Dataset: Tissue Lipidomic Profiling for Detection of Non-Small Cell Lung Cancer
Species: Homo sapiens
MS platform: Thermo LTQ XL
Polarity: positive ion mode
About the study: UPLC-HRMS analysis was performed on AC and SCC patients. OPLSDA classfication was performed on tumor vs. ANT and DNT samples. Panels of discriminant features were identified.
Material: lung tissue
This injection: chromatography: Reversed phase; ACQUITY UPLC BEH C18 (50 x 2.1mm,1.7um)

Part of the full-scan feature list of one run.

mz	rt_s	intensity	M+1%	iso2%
572.4800	425	7.1e6	-	-
810.5879	427	1.4e8	52	15
834.5875	427	9.8e7	56	-
788.5311	427	4.9e7	-	-
814.5396	427	5.6e6	-	-
790.5372	428	7.5e6	-	-
605.5322	428	5.3e6	-	-
816.5606	428	5.1e6	-	-
780.5773	430	9.4e6	46	-
798.5861	430	6.9e6	-	-
836.5993	433	2.6e7	51	17
744.5784	436	1.5e8	43	11
789.5346	436	2.6e7	-	-
770.5928	438	9.4e7	45	8
724.5161	439	3.1e8	43	12
663.4431	439	1.5e8	48	11
680.4694	439	5.0e7	56	14
723.5017	439	5.4e6	-	-
750.5312	442	8.9e7	54	-
538.5112	444	8.8e7	32	6
520.5009	444	6.7e7	40	-
734.5580	454	1.7e9	48	12
183.6367	454	5.3e6	-	-
814.5458	462	1.2e7	-	-
761.5762	465	3.5e8	-	-
731.5944	465	6.8e7	47	-
763.5823	465	1.8e7	-	-
810.5875	467	2.1e8	52	-
700.5160	467	1.3e7	41	-
760.5729	470	7.1e8	-	-
762.5792	470	1.0e8	-	-
727.5342	470	8.1e6	-	-
815.5497	470	6.4e6	-	-
792.5405	473	1.2e7	-	-
783.6250	473	8.5e6	-	-
757.6100	474	1.2e7	47	-
840.5615	485	1.5e7	-	-
786.5883	489	8.7e8	50	13
540.5262	493	7.8e6	-	-
809.6402	494	1.2e7	-	-
820.6084	494	9.7e6	-	-
841.5645	495	9.7e6	-	-
785.5766	495	6.8e6	-	-
692.5113	495	6.5e6	-	-
882.5923	499	9.9e6	46	-
821.6123	499	8.2e6	-	-
577.5100	499	6.1e6	-	-
738.5319	500	1.7e7	55	15
796.6091	501	3.6e7	54	16
794.5569	501	6.6e6	68	-
810.6454	501	5.7e6	-	-
663.4439	501	5.7e6	-	-
579.5263	505	1.1e7	45	-
718.5273	507	6.4e7	46	11
733.6107	507	2.3e7	37	-
771.5523	507	8.2e6	-	-
768.5420	510	1.9e8	54	12
627.5254	510	5.7e6	-	-
718.5637	511	1.4e8	-	-
837.6070	512	5.5e6	-	-
719.5671	515	6.5e7	-	-
605.5414	515	4.2e7	50	-
836.6037	516	1.5e7	-	-
790.5474	519	1.5e8	-	-
748.5739	519	1.0e8	-	-
744.5791	519	6.5e7	48	-
794.5956	519	3.4e7	52	-
792.5536	519	2.4e7	-	-
812.6040	520	1.1e8	51	14
685.1934	522	7.2e6	-	-
791.5507	523	7.2e7	-	-
749.5773	523	4.6e7	29	-
684.1928	523	9.4e6	-	-
745.6116	524	1.1e7	-	-
686.1918	524	5.4e6	-	-
776.5473	527	4.9e7	51	-
774.5885	529	4.3e7	61	13
797.6431	531	7.1e6	52	-
720.5792	534	2.5e8	40	11
744.5423	534	1.3e8	52	10
634.5310	539	6.4e6	-	-
822.6246	541	1.9e7	-	-
829.6661	541	9.7e6	45	-
746.5943	542	2.5e8	50	-
603.5258	542	6.9e6	-	-
796.6093	546	1.4e8	50	17
823.6275	546	1.2e7	-	-
660.5461	546	7.4e6	-	-
785.5775	546	5.4e6	-	-
770.5938	550	1.8e7	43	-
704.5677	552	6.6e6	-	-
848.6403	553	1.4e7	67	21
800.6036	554	9.7e6	64	-
816.5622	554	9.6e6	-	-
782.5575	554	9.1e6	-	-
746.5516	554	7.1e6	-	-
703.5647	556	1.4e7	-	-
840.6257	556	9.2e6	30	-
758.5583	559	2.0e7	59	-
799.6239	560	7.3e6	-	-
